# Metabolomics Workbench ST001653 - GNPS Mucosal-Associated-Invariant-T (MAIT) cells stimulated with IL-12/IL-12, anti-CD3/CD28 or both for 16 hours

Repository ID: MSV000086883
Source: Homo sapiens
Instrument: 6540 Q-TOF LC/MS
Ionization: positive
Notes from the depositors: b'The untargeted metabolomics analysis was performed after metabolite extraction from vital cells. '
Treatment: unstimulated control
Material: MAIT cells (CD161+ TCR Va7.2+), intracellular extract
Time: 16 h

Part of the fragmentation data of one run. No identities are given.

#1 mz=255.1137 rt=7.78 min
198.9280 999
133.9120 653
74.0597 638
179.0280 586
170.0557 369
100.9655 256
123.0411 216
72.0788 195
100.9763 132
214.9366 106
237.1437 80
143.0690 80
119.8745 75
74.0874 51
198.9885 50
225.0290 42
179.0823 42
74.0983 38
133.9598 38

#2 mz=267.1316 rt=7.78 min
176.0098 999
176.8853 823
99.9689 579
134.0305 575
179.0700 556
126.0729 522
97.9678 518
99.9798 449
226.8127 306
250.9093 270
118.0840 260
176.9147 172
176.9492 40
180.0232 33

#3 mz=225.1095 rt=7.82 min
128.9839 999
122.9426 948
106.9704 906
163.0567 732
90.9754 657
84.9595 386
69.0686 178
117.0042 171
156.8906 134
122.9918 85
129.0330 63
107.0152 35
154.1838 29

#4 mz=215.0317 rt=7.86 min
86.0969 999
154.9386 739
165.0539 662
101.0593 657
84.9594 402
140.9135 402
198.9275 364
160.8596 129
154.9775 66
81.0931 50
101.1041 29
84.9993 26

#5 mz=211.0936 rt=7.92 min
137.1025 999
122.9663 797
76.9284 638
138.9595 536
85.9423 341
113.9630 307
140.9598 255
106.9585 215
84.9595 170
96.9551 118
132.9640 115
211.0950 108
137.1496 83
170.8955 80
85.9607 65
96.9656 57
170.9458 56
113.9926 53
123.0284 34
84.9796 30
82.9868 23
76.9657 20

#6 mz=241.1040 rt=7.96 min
138.0900 999
213.0303 591
224.0571 423
175.0329 351
151.0956 318
109.0883 313
179.0692 258
132.0663 187
172.8612 173
197.8907 138
163.1347 113
198.1271 111
73.8810 92
158.9906 76
153.0828 76
155.9817 69
138.1235 66
233.8768 41
213.0958 31
151.1489 23
179.1105 21

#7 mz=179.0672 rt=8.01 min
120.9516 999
95.9722 732
98.9342 442
138.9608 393
97.9680 389
135.0854 210
118.9227 205
134.9246 171
139.9214 166
96.9767 115
174.1261 80
98.9739 36
120.9987 33

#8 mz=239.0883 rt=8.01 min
89.0604 999
138.0912 548
200.8009 508
74.9291 463
84.9592 414
121.0373 345
224.1248 331
233.8410 278
110.9761 250
150.0908 247
203.9573 243
191.9339 212
97.9588 177
198.9263 152
151.9240 104
152.1474 94
172.9300 60
223.0964 59
118.0195 58
200.8430 30
176.1058 24
84.9990 22
200.8676 22

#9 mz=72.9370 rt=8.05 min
62.4828 999
67.9228 112
62.5169 40
68.4246 32

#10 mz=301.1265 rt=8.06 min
158.9821 999
182.0678 796
155.0093 744
241.1015 640
181.9870 527
112.0486 381
155.0376 98
112.0754 46
279.7499 30

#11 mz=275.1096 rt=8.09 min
275.1113 999
100.9889 650
260.1183 623
231.0807 548
259.1117 231
216.8856 230
189.0460 177
96.9966 153
92.9594 110
93.8919 75
101.0162 56
260.1743 48
205.1417 38
149.8174 33
101.0348 32
231.1495 25

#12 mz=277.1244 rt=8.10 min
90.9781 999
68.0532 898
145.0169 788
189.0420 737
147.8662 624
190.0476 560
122.9743 509
242.8661 486
259.1114 469
193.8470 401
200.9327 394
120.0776 281
84.9592 274
141.9559 200
228.1397 138
233.0003 122
259.2380 93
91.0051 87
192.1240 84
84.9732 80
187.0845 70
145.0620 57
189.0885 56
191.8589 56
68.0891 52
200.9761 47
189.1219 38
228.1565 37
120.0998 33
189.1336 29

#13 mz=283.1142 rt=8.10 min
102.0539 999
193.0277 843
98.9681 605
162.9093 518
268.0796 420
178.8698 416
283.1111 365
237.7501 101
133.9502 66
193.1073 33

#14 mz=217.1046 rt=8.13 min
217.1028 999
88.9527 439
198.9263 386
99.0421 374
118.0651 295
173.0465 283
101.8623 178
156.9554 128
72.9397 96
137.8878 81
86.0574 37
99.0741 30
137.9024 29
101.8946 22
173.0879 17
88.9982 17
173.1222 17

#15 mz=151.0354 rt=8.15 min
79.0534 999
68.9823 973
66.0184 632
96.0791 601
110.0060 546
105.9583 379
67.9376 252
85.0630 152
104.9573 124
68.0161 81
79.0973 59
69.0194 46
110.0663 32
105.9925 23

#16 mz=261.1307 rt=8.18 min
261.1308 999
170.8635 220
196.1434 162
228.1302 153
86.0973 122
96.9369 107
232.8650 105
213.9442 99
84.9597 93
88.0737 88
136.0595 81
88.8881 45
170.9014 21
196.1820 17
84.9876 13
170.9547 13
213.9934 10
136.0981 10
150.9649 7

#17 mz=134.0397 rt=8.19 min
60.9862 999
77.0370 827
62.9818 790
92.9920 508
65.0355 294
94.0412 261
92.8979 176
116.9297 77
77.0621 62
62.8872 57
77.0749 45
63.0114 29
63.0225 24

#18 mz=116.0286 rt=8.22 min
70.0639 999
88.0749 766
71.0690 562
74.9289 399
88.1018 59
94.9242 53
88.1259 41
71.1044 40

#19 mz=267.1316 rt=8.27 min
137.0669 999
93.9741 904
184.9018 741
102.9239 710
95.9723 654
208.9889 355
227.1509 286
156.9842 175
89.0391 142
224.2260 74
184.9617 68
96.0017 59
102.9579 45
137.1116 35
137.1278 35

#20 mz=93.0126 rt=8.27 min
77.0364 999
60.9853 541
69.0459 475
60.8683 101

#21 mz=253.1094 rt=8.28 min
98.0974 999
208.9805 730
67.0006 558
188.9223 473
84.9571 371
153.0155 329
158.9276 238
237.1069 210
133.1356 183
89.0588 152
170.0688 95
144.0024 70
181.7929 59
209.0255 50
237.1390 44

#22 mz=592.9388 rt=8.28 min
136.0618 999
560.9078 533
491.3440 439
577.8725 289
254.1222 172
513.8921 170
301.3132 134
478.8853 132
575.6870 105
230.0150 75
73.9962 73
136.1138 65
301.8629 47
383.9868 44
509.0553 30
513.9432 26
406.8278 25
577.9666 25

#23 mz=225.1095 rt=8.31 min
225.1068 999
94.0216 813
136.9318 701
141.0397 649
100.1093 572
122.9905 412
97.9364 374
138.9599 302
163.9189 290
171.8555 286
207.0975 108
162.1795 73
94.0563 64
80.0376 47
141.0837 46
100.1370 41
136.9808 37
97.9650 32
138.9912 28
179.0299 25
123.0458 21

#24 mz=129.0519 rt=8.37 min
88.9807 999
72.9367 766
90.9019 726
61.0272 715
86.0952 635
100.9555 515
67.0555 510
89.0062 73
72.9595 67
89.0194 61
61.0604 48
72.9785 30

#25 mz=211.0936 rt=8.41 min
98.0600 999
80.0483 470
96.9595 416
176.8972 355
152.9784 313
84.9587 270
121.0631 223
118.0876 199
193.1289 92
84.1127 72
120.9483 67
149.0096 54
80.0754 29
140.8667 25
98.1164 21

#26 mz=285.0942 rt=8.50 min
211.8472 999
98.0319 761
80.0493 658
172.8603 577
229.1430 541
173.1770 174
174.1628 133
211.9090 40

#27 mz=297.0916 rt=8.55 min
129.0530 999
253.8189 932
257.0984 829
297.0923 788
130.9981 737
110.0938 728
107.0064 721
136.0616 666
238.8849 551
270.8147 502
95.0096 499
98.9360 424
147.1161 401
135.0509 367
165.0475 275
225.1194 273
136.0196 265
260.0874 219
276.8931 203
213.9482 156
205.2420 120
253.1127 115
185.9362 73
95.0361 65
257.1816 63
135.0775 53
253.9106 41
225.1647 41
110.1491 39
98.9752 36
290.9103 35
107.0521 24
208.9551 20

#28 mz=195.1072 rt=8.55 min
85.9456 999
118.9190 375
96.9973 278
118.9840 179
67.9347 158
127.1198 98
127.0033 78
85.9904 76
90.1030 30

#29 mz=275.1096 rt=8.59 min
275.1087 999
217.1038 365
189.0413 243
84.9585 200
238.8643 160
234.9104 157
155.0699 150
100.9888 144
233.0656 140
154.9058 114
116.9285 104
226.9191 93
216.8674 85
239.9514 64
256.8836 63
217.1623 58
189.0774 34
259.1149 34
154.9277 34
249.1563 23
116.9486 23
216.8843 21
156.9649 18
239.9785 14
189.1195 9

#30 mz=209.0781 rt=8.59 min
137.9645 999
124.0647 940
84.9361 842
122.9678 588
135.0432 448
79.9827 425
127.9487 318
126.9483 266
137.9963 182
167.0336 113
123.0186 44
124.1211 33
